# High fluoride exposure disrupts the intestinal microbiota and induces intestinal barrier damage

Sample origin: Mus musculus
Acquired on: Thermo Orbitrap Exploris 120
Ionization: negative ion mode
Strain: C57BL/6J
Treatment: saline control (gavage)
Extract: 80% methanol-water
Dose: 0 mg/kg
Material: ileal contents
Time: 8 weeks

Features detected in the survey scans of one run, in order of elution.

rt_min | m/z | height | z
4.42 | 590.2450 | 3.6e6 | 1
4.42 | 909.5015 | 2.8e6 | 1
4.42 | 720.8973 | 1.2e6 | 2
4.42 | 902.5981 | 1.0e6 | 1
4.42 | 955.5779 | 9.0e5 | -
4.42 | 869.5391 | 7.9e5 | 1
4.42 | 920.5539 | 5.3e5 | -
4.42 | 101.2803 | 5.3e5 | -
4.42 | 883.5305 | 5.2e5 | -
4.42 | 425.2801 | 5.0e5 | -
4.42 | 940.5798 | 4.5e5 | -
4.42 | 94.1737 | 4.4e5 | -
4.42 | 541.2100 | 3.1e6 | 1
4.42 | 829.5449 | 2.6e6 | 1
4.42 | 893.5068 | 2.2e6 | -
4.42 | 922.5684 | 1.7e6 | 1
4.42 | 994.6218 | 9.0e5 | 1
4.42 | 92.5079 | 8.3e5 | -
4.42 | 448.3053 | 8.1e5 | -
4.42 | 884.5879 | 8.1e5 | 1
4.42 | 380.9733 | 6.1e5 | -
4.42 | 553.3024 | 5.9e5 | -
4.42 | 917.0434 | 5.1e5 | -
4.42 | 839.5578 | 5.1e5 | -
4.42 | 495.2214 | 4.5e5 | -
4.43 | 978.6279 | 2.5e6 | 1
4.43 | 712.9003 | 2.4e6 | 2
4.43 | 394.2435 | 2.3e6 | 1
4.43 | 487.2725 | 1.9e6 | -
4.43 | 90.6193 | 1.5e6 | -
4.43 | 937.5694 | 1.5e6 | -
4.43 | 906.5723 | 8.1e5 | 1
4.43 | 462.7436 | 7.8e5 | -
4.43 | 964.5441 | 7.5e5 | -
4.43 | 904.5593 | 7.5e5 | -
4.43 | 121.8101 | 5.0e5 | -
4.43 | 693.3263 | 3.4e6 | 1
4.43 | 755.5297 | 3.1e6 | 1
4.43 | 431.1730 | 2.0e6 | 1
4.43 | 704.9026 | 1.8e6 | 2
4.43 | 867.5365 | 1.8e6 | 1
4.43 | 99.5035 | 1.6e6 | -
4.43 | 851.5414 | 1.3e6 | 1
4.43 | 507.2047 | 1.2e6 | -
4.43 | 536.3210 | 1.2e6 | 1
4.43 | 939.5751 | 1.1e6 | -
4.43 | 99.6150 | 8.7e5 | -
4.43 | 508.2066 | 8.6e5 | -
4.43 | 90.7308 | 7.0e5 | -
4.43 | 431.8828 | 4.8e5 | -
4.43 | 289.6169 | 4.6e5 | -
4.44 | 367.2246 | 3.5e6 | 1
4.44 | 525.2151 | 3.1e6 | 1
4.44 | 677.3316 | 3.1e6 | 1
4.44 | 865.5232 | 2.7e6 | 1
4.44 | 801.5614 | 1.0e6 | -
4.44 | 813.5504 | 8.9e5 | 1
4.44 | 757.2880 | 8.4e5 | 1
4.44 | 359.2695 | 7.6e5 | -
4.44 | 523.1990 | 5.7e5 | -
4.44 | 402.2310 | 5.3e5 | -
4.44 | 785.5666 | 2.7e6 | 1
4.44 | 528.2989 | 2.3e6 | -
4.44 | 583.3129 | 1.8e6 | 1
4.44 | 449.1820 | 1.5e6 | 1
4.44 | 427.3165 | 1.3e6 | 1
4.44 | 475.2664 | 7.9e5 | -
4.44 | 413.2561 | 7.7e5 | -
4.44 | 491.2390 | 6.7e5 | -
4.44 | 491.2625 | 4.4e5 | -
4.45 | 517.3158 | 2.0e6 | 1
4.45 | 552.2990 | 1.5e6 | -
4.45 | 557.3342 | 1.4e6 | 1
4.45 | 431.6422 | 4.7e5 | -
4.45 | 730.4186 | 4.4e5 | -
4.45 | 429.8857 | 5.6e5 | -
4.45 | 537.2695 | 5.5e5 | -
4.46 | 242.1756 | 3.5e6 | 1
4.46 | 527.3218 | 1.6e6 | 1
4.46 | 329.0660 | 1.5e6 | -
4.46 | 977.6183 | 1.5e6 | -
4.46 | 478.2106 | 1.3e6 | 1
4.46 | 416.2106 | 1.1e6 | 1
4.46 | 533.3103 | 9.8e5 | -
4.46 | 221.0849 | 9.0e5 | -
4.46 | 976.6145 | 7.6e5 | -
4.46 | 503.3366 | 7.5e5 | -
4.46 | 992.6073 | 4.5e5 | -
4.46 | 442.2798 | 4.4e5 | -
4.46 | 535.3382 | 2.6e6 | 1
4.46 | 341.0725 | 1.3e6 | -
4.46 | 975.4799 | 8.9e5 | 1
4.46 | 581.7865 | 8.6e5 | -
4.46 | 392.1817 | 8.1e5 | -
4.46 | 546.2553 | 6.3e5 | -
4.46 | 604.3034 | 6.1e5 | -
4.46 | 992.5054 | 5.2e5 | -
4.46 | 555.2103 | 4.8e5 | -
4.47 | 587.1615 | 2.1e6 | 1
4.47 | 938.5671 | 1.5e6 | -
4.47 | 462.2852 | 1.2e6 | -
4.47 | 455.2467 | 9.3e5 | 1
4.47 | 509.2182 | 8.4e5 | -
4.47 | 993.6121 | 8.2e5 | -
4.47 | 556.2942 | 7.5e5 | -
4.47 | 668.2520 | 7.4e5 | -
4.47 | 486.2964 | 5.6e5 | -
4.47 | 251.0953 | 2.8e6 | -
4.47 | 605.3074 | 7.1e5 | -
4.47 | 411.0678 | 6.1e5 | -
4.47 | 581.2832 | 5.1e5 | -
4.48 | 508.3271 | 2.0e6 | 1
4.48 | 373.2584 | 1.8e6 | 1
4.48 | 136.8913 | 1.6e6 | -
4.48 | 417.2481 | 1.4e6 | 1
4.48 | 458.2651 | 8.9e5 | -
4.48 | 517.1739 | 6.4e5 | -
4.48 | 475.2897 | 1.5e6 | -
4.48 | 589.1619 | 7.7e5 | -
4.48 | 753.5141 | 7.0e5 | 1
4.48 | 827.5285 | 6.2e5 | 1
4.48 | 439.2245 | 5.4e5 | 1
4.48 | 513.2893 | 5.2e5 | -
4.48 | 399.1950 | 5.2e5 | -
4.48 | 330.1372 | 4.8e5 | -
4.48 | 811.5342 | 4.6e5 | -
4.49 | 891.4915 | 1.9e6 | 1
4.49 | 817.4759 | 1.8e6 | 1
4.49 | 894.5096 | 1.2e6 | -
4.49 | 429.1575 | 7.7e5 | 1
4.49 | 375.2741 | 5.2e5 | -
4.49 | 461.7363 | 4.6e5 | 2
4.49 | 541.2827 | 4.5e5 | -
4.49 | 457.2618 | 3.4e6 | -
4.49 | 365.2090 | 1.0e6 | 1
4.49 | 277.7696 | 1.0e6 | -
4.49 | 135.8945 | 6.2e5 | -
4.49 | 392.2279 | 6.0e5 | -
4.49 | 441.2402 | 4.6e5 | -
4.49 | 360.1079 | 1.1e6 | -
4.49 | 577.3218 | 9.1e5 | 1
4.49 | 503.2994 | 5.7e5 | -
4.49 | 252.0729 | 4.7e5 | -
4.50 | 333.0892 | 1.1e6 | -
4.50 | 286.6032 | 1.0e6 | 2
4.50 | 415.0478 | 9.8e5 | 1
4.50 | 128.0098 | 6.2e5 | -
4.50 | 627.3636 | 5.5e5 | 1
4.50 | 502.2891 | 4.9e5 | -
4.50 | 544.2585 | 1.2e6 | -
4.50 | 485.2911 | 8.8e5 | -
4.50 | 153.8683 | 6.9e5 | -
4.50 | 265.1440 | 5.4e5 | -
4.51 | 499.2708 | 2.4e6 | -
4.51 | 481.3160 | 1.3e6 | 1
4.51 | 498.7440 | 7.3e5 | 2
4.51 | 437.2523 | 6.4e5 | -
4.51 | 687.3314 | 5.6e5 | -
4.51 | 301.2014 | 4.5e5 | -
4.51 | 888.5824 | 1.3e6 | 1
4.51 | 501.2844 | 1.3e6 | -
4.51 | 529.7727 | 1.0e6 | -
4.51 | 279.7666 | 8.3e5 | -
4.51 | 473.2565 | 7.2e5 | -
4.51 | 479.2993 | 7.2e5 | -
4.51 | 302.5980 | 6.4e5 | -
4.51 | 493.3164 | 5.0e5 | -
4.52 | 500.2757 | 2.0e6 | -
4.52 | 961.5810 | 6.4e5 | -
4.52 | 527.2670 | 3.1e6 | -
4.52 | 929.6088 | 2.0e6 | 1
4.52 | 373.1680 | 1.9e6 | -
4.52 | 527.2951 | 7.0e5 | -
4.52 | 217.8535 | 6.0e5 | -
4.53 | 400.2690 | 8.8e5 | -
4.53 | 737.5197 | 7.4e5 | -
4.53 | 309.1005 | 7.0e5 | -
4.53 | 572.3243 | 6.5e5 | -
4.53 | 733.4138 | 5.2e5 | 2
4.53 | 705.9056 | 2.3e6 | 1
4.53 | 570.3094 | 1.2e6 | 1
4.53 | 923.5535 | 6.1e5 | 1
4.53 | 438.1949 | 5.7e5 | -
4.54 | 909.5500 | 2.1e6 | 1
4.54 | 365.0326 | 1.9e6 | 1
4.54 | 904.5597 | 1.9e6 | 1
4.54 | 113.3223 | 1.2e6 | -
4.54 | 877.5107 | 1.0e6 | -
4.54 | 99.5034 | 6.3e5 | -
4.54 | 611.4234 | 5.9e5 | -
4.54 | 90.6171 | 2.0e6 | -
4.54 | 90.8422 | 1.8e6 | -
4.54 | 448.3064 | 1.7e6 | 1
4.54 | 502.2615 | 6.5e5 | -
4.54 | 573.3071 | 5.3e5 | -
4.54 | 307.1184 | 5.3e5 | -
4.54 | 483.2727 | 4.4e5 | -
4.55 | 385.1312 | 7.6e5 | -
4.55 | 457.2954 | 7.5e5 | -
4.55 | 495.2957 | 5.9e5 | -
4.55 | 856.5901 | 5.9e5 | -
4.55 | 697.4088 | 5.3e5 | -
4.55 | 112.9369 | 4.4e5 | -
4.55 | 829.5456 | 3.1e6 | 1
4.55 | 444.2591 | 2.6e6 | -
4.55 | 819.5773 | 2.0e6 | -
4.55 | 909.0444 | 1.3e6 | 1
4.55 | 527.2186 | 8.8e5 | -
4.55 | 453.5360 | 7.8e5 | -
4.55 | 500.2536 | 5.9e5 | -
4.55 | 878.5127 | 4.5e5 | -
4.56 | 703.8936 | 1.1e6 | -
4.56 | 478.2934 | 1.1e6 | -
4.56 | 898.5281 | 9.5e5 | -
4.56 | 90.1713 | 9.2e5 | -
4.56 | 522.1861 | 8.8e5 | -
4.56 | 969.6016 | 7.0e5 | -
4.56 | 223.1006 | 6.8e5 | -
4.56 | 90.2828 | 6.0e5 | -
4.56 | 296.1100 | 4.8e5 | -
4.56 | 501.7617 | 1.9e6 | -
4.56 | 807.5040 | 1.4e6 | 1
4.56 | 286.6031 | 7.8e5 | -
4.56 | 702.8867 | 5.8e5 | 2
4.57 | 891.4917 | 2.1e6 | 1
4.57 | 439.2242 | 1.5e6 | -
4.57 | 452.3005 | 1.3e6 | -
4.57 | 909.6071 | 1.0e6 | 1
4.57 | 503.1728 | 7.1e5 | -
4.57 | 917.4918 | 4.8e5 | -
4.57 | 593.3590 | 4.7e5 | -
4.57 | 869.5745 | 4.6e5 | -
4.57 | 501.3210 | 3.0e6 | 1
4.57 | 521.1840 | 1.9e6 | -
4.57 | 594.2398 | 1.3e6 | 1
4.57 | 475.2665 | 1.3e6 | -
4.57 | 809.5183 | 1.1e6 | -
4.57 | 465.3219 | 9.1e5 | -
4.57 | 957.5036 | 8.3e5 | 1
4.57 | 327.2168 | 6.2e5 | -
4.57 | 935.5538 | 5.7e5 | -
4.57 | 503.3003 | 5.5e5 | -
4.57 | 894.5081 | 5.1e5 | -
4.57 | 466.2433 | 4.4e5 | -
4.57 | 197.8075 | 9.8e5 | -
4.57 | 511.3267 | 9.5e5 | -
4.57 | 523.1999 | 9.2e5 | -
4.57 | 441.2399 | 7.7e5 | -
4.57 | 607.1288 | 7.1e5 | -
4.57 | 331.2483 | 6.8e5 | -
4.57 | 568.3271 | 6.5e5 | -
4.57 | 195.8104 | 6.4e5 | -
4.57 | 902.5449 | 6.0e5 | -
4.57 | 461.2892 | 5.7e5 | -
4.57 | 511.2724 | 5.1e5 | -
4.58 | 517.2826 | 2.9e6 | 1
4.58 | 323.1985 | 1.1e6 | -
4.58 | 528.2705 | 1.0e6 | -
4.58 | 873.6061 | 1.0e6 | 1
4.58 | 567.2981 | 8.2e5 | -
4.58 | 540.3249 | 6.0e5 | -
4.58 | 541.2830 | 5.8e5 | -
4.58 | 569.3308 | 4.4e5 | -
4.58 | 706.4071 | 1.3e6 | -
4.58 | 387.1467 | 1.1e6 | -
4.58 | 325.1957 | 4.4e5 | -
4.59 | 815.0603 | 2.6e6 | -
4.59 | 90.8420 | 2.5e6 | -
4.59 | 908.5763 | 1.1e6 | -
4.59 | 823.5621 | 1.1e6 | 2
4.59 | 453.3495 | 8.6e5 | -
4.59 | 492.7620 | 8.4e5 | -
4.59 | 843.5234 | 7.4e5 | -
4.59 | 470.2748 | 3.0e6 | 1
4.59 | 837.5487 | 2.1e6 | 1
4.59 | 453.3380 | 1.8e6 | -
4.59 | 453.0306 | 8.8e5 | -
4.59 | 90.9535 | 5.1e5 | -
4.60 | 90.6750 | 3.3e6 | -
4.60 | 445.2521 | 3.0e6 | 1
4.60 | 203.8942 | 9.2e5 | -
4.60 | 426.2921 | 7.8e5 | -
4.60 | 505.2096 | 6.6e5 | -
4.60 | 523.2205 | 6.5e5 | -
4.60 | 611.4231 | 5.6e5 | -
4.60 | 203.8878 | 5.5e5 | -
4.60 | 453.2421 | 3.6e6 | 1
4.60 | 889.6044 | 8.2e5 | -
4.60 | 453.1955 | 5.9e5 | -
4.60 | 513.2885 | 5.6e5 | -
4.60 | 483.2954 | 5.6e5 | -
4.60 | 818.5252 | 5.4e5 | -
4.60 | 204.1447 | 5.1e5 | -
4.60 | 537.3033 | 4.5e5 | -
4.61 | 946.6067 | 1.2e6 | 1
4.61 | 665.3667 | 1.1e6 | -
4.61 | 453.2185 | 9.5e5 | -
4.61 | 520.3627 | 5.3e5 | -
4.61 | 425.2881 | 1.6e6 | -
4.61 | 881.5853 | 9.3e5 | -
4.61 | 481.3158 | 8.3e5 | -
4.61 | 783.4702 | 8.1e5 | -
4.62 | 373.1317 | 2.4e6 | -
4.62 | 578.2417 | 1.7e6 | 1
4.62 | 945.1100 | 6.8e5 | -
4.62 | 493.2644 | 6.7e5 | -
4.62 | 557.2058 | 5.7e5 | -
4.62 | 423.2738 | 1.9e6 | -
4.62 | 977.4849 | 9.9e5 | 1
4.62 | 585.3266 | 5.6e5 | -
4.62 | 540.2994 | 5.0e5 | -
4.62 | 638.2443 | 4.9e5 | -
4.63 | 899.5496 | 1.6e6 | 1
4.63 | 737.5183 | 1.0e6 | 1
4.63 | 801.5499 | 9.0e5 | 1
4.63 | 135.8945 | 6.6e5 | -
4.63 | 593.3586 | 6.5e5 | -
4.63 | 545.3142 | 5.9e5 | -
4.63 | 316.6317 | 5.4e5 | -
4.63 | 479.2977 | 5.3e5 | -
4.63 | 554.3475 | 2.1e6 | -
4.63 | 555.2104 | 1.0e6 | -
4.63 | 879.5255 | 8.3e5 | 1
4.63 | 429.1572 | 8.1e5 | -
4.64 | 449.2536 | 2.7e6 | 1
4.64 | 403.2478 | 2.3e6 | 1
4.64 | 491.2640 | 2.3e6 | 1
4.64 | 136.8913 | 1.7e6 | -
4.64 | 393.2635 | 1.5e6 | -
4.64 | 501.2862 | 1.1e6 | -
4.64 | 537.2706 | 1.1e6 | -
4.64 | 536.3000 | 9.5e5 | 1
4.64 | 365.2089 | 8.4e5 | -
4.64 | 503.3366 | 5.9e5 | -
4.64 | 506.3479 | 5.9e5 | -
4.64 | 439.2684 | 5.6e5 | -
4.64 | 286.6035 | 5.6e5 | -
4.64 | 260.1081 | 5.3e5 | -
4.64 | 128.0099 | 4.8e5 | -
4.64 | 288.6188 | 3.0e6 | -
4.64 | 606.3193 | 2.3e6 | -
4.64 | 574.2859 | 1.5e6 | 1
4.64 | 335.0587 | 1.3e6 | -
4.64 | 608.3158 | 7.6e5 | -
4.64 | 582.2906 | 6.5e5 | 2
4.64 | 195.8104 | 6.2e5 | -
4.64 | 703.3255 | 6.1e5 | -
4.64 | 294.6006 | 5.6e5 | -
4.64 | 311.2222 | 5.4e5 | -
4.64 | 510.2887 | 1.4e6 | 1
4.64 | 217.8535 | 9.8e5 | -
4.64 | 197.8076 | 8.8e5 | -
4.64 | 598.2135 | 5.6e5 | -
4.64 | 305.1242 | 5.1e5 | -
4.64 | 464.3008 | 5.0e5 | -
4.65 | 847.5118 | 3.1e6 | 1
4.65 | 893.5071 | 2.4e6 | 1
4.65 | 877.5116 | 1.9e6 | 1
4.65 | 545.2780 | 1.8e6 | -
4.65 | 809.5193 | 1.7e6 | 1
4.65 | 357.1730 | 1.4e6 | -
4.65 | 884.5880 | 1.4e6 | -
4.65 | 87.0086 | 1.4e6 | -
4.65 | 893.5749 | 1.0e6 | 1
4.65 | 902.5438 | 9.4e5 | -
4.65 | 829.5450 | 8.8e5 | -
4.65 | 871.5850 | 7.8e5 | -
4.65 | 935.5538 | 6.4e5 | -
4.65 | 523.1993 | 3.1e6 | 1
4.65 | 937.5696 | 2.7e6 | 1
4.65 | 702.8872 | 2.0e6 | 2
4.65 | 833.5163 | 1.0e6 | -
4.65 | 101.3169 | 4.7e5 | -
4.66 | 703.8938 | 2.7e6 | 2
4.66 | 90.1696 | 2.3e6 | -
4.66 | 891.5595 | 9.8e5 | -
4.66 | 931.4844 | 8.3e5 | -
4.66 | 112.8184 | 5.3e5 | -
4.66 | 468.2592 | 1.5e6 | -
4.66 | 878.5872 | 9.8e5 | -
4.66 | 873.4820 | 7.0e5 | -
4.67 | 444.2409 | 9.6e5 | -
4.67 | 203.3899 | 9.0e5 | -
4.67 | 485.2898 | 7.4e5 | -
4.67 | 203.3844 | 6.3e5 | -
4.67 | 112.9369 | 4.8e5 | -
4.67 | 112.9546 | 4.5e5 | -
4.67 | 132.9231 | 3.0e6 | -
4.67 | 819.5767 | 1.6e6 | -
4.67 | 877.5828 | 1.0e6 | -
4.67 | 203.6407 | 5.8e5 | -
4.68 | 850.5295 | 2.6e6 | -
4.68 | 527.2189 | 1.3e6 | -
4.68 | 452.2937 | 7.1e5 | -
4.68 | 397.1680 | 6.2e5 | -
4.68 | 385.1311 | 4.5e5 | -
4.68 | 470.2752 | 3.1e6 | 1
4.68 | 836.5350 | 5.9e5 | -
4.69 | 90.6749 | 2.0e6 | -
4.69 | 879.5974 | 1.5e6 | 1
